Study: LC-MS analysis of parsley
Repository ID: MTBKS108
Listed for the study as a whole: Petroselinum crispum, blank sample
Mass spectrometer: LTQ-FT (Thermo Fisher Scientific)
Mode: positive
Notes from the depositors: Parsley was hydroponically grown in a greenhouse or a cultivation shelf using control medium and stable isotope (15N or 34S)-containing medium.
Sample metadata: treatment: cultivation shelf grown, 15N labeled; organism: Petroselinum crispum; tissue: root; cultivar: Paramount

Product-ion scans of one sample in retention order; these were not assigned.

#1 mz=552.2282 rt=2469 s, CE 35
170.0149	116
179.1059	70
211.0256	999
372.4026	22
373.2806	24
507.2582	28
533.2311	23
534.3303	48
540.2535	24

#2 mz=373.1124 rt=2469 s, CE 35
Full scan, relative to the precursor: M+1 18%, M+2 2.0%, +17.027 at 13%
125.1693	95
180.0242	225
197.0894	156
201.1879	96
211.1513	187
222.2334	114
224.9464	101
243.1030	137
251.1280	98
252.1391	155
272.0595	247
280.2491	118
283.2766	140
286.2412	387
291.2976	115
292.8818	137
297.2394	110
302.1451	81
308.0798	450
311.1306	145
314.3038	86
316.2321	518
322.3664	82
325.7079	170
327.0044	149
327.9313	132
329.2531	118
341.2224	223
342.4034	272
349.7332	157
353.0640	109
355.1896	999
356.3163	678
359.0119	83
364.4107	95
365.2508	169

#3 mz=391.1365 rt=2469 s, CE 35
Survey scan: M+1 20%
148.9739	145
167.0448	41
196.9977	142
279.0401	45
345.1397	29
355.0720	244
356.2265	42
372.1568	140
372.9327	999
373.8828	102
381.8625	24

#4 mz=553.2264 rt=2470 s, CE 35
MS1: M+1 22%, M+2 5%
170.0264	59
170.9940	29
179.1840	52
211.0957	999
212.1414	338
213.1591	34
287.0915	106
301.2725	42
325.1752	76
326.2589	55
392.2599	321
403.1624	22
414.3919	21
423.2787	21
465.2341	39
473.1249	611
473.9535	41
479.5507	21
495.2699	27
499.1895	28
508.1142	21
517.3478	23
535.3018	86
536.2499	84
537.5843	23
545.1517	42

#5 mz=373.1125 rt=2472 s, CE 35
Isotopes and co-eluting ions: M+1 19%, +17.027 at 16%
131.0224	43
161.1069	81
166.0036	63
202.1315	173
211.1730	60
231.2740	98
239.1687	55
241.1569	87
249.2964	62
267.0481	48
268.2935	50
271.1176	69
272.3017	42
273.2314	57
281.1448	50
285.2596	44
298.9315	141
301.2037	49
308.2116	128
311.2880	144
314.3479	42
323.3685	49
327.3636	87
328.2739	45
329.3659	43
337.0406	108
337.9632	42
341.2343	156
343.3691	54
344.2245	61
345.3132	135
349.4163	45
355.1908	999
356.3253	472
364.2129	46
365.2983	132

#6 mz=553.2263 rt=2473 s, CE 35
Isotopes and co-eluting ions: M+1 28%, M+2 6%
170.0777	66
179.1551	29
211.0466	999
212.1599	335
213.1253	45
287.1305	92
301.3403	32
311.0417	23
325.2349	48
333.2246	25
368.0721	32
373.9966	27
391.9103	239
392.7688	34
423.3624	30
473.2036	573
481.0549	23
508.9003	33
517.1219	31
533.1055	25
535.3657	105
536.2647	45
544.6580	40
545.3492	29

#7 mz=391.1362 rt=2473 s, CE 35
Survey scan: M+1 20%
148.9842	155
166.9763	23
197.1225	140
278.9778	42
355.2286	215
356.1870	28
372.2724	187
372.9615	999
374.0072	115

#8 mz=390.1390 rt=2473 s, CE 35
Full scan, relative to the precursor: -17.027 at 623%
197.1008	155
345.2065	20
355.0824	211
372.8095	999

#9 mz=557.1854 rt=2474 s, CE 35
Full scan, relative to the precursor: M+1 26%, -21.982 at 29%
395.1999	999

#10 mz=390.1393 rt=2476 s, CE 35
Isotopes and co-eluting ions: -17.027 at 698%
197.1088	118
355.1444	224
371.2878	55
372.2398	184
372.8602	999
381.3162	24

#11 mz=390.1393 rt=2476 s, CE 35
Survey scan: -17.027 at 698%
148.9764	112
197.0847	144
278.9508	22
355.0751	206
356.1380	39
372.8024	999
373.8276	150

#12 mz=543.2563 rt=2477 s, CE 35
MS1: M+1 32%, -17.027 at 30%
263.2284	49
295.2391	88
319.3229	28
325.1729	49
327.1459	627
328.2610	93
337.2212	75
344.9418	999
346.0219	117
362.2203	221
363.0282	406
363.9142	93
381.3741	38
391.4731	28
393.4439	26
395.4029	25
404.4121	32
411.4167	108
413.2368	50
448.0137	26
462.2054	63
469.3377	38
471.7097	26
478.9674	86
497.2315	45
499.5040	52
507.2813	60
510.1983	54
519.9103	29
520.8995	38
524.6500	181
525.3633	557
526.4187	59
528.2242	33
529.4499	48
534.5246	77
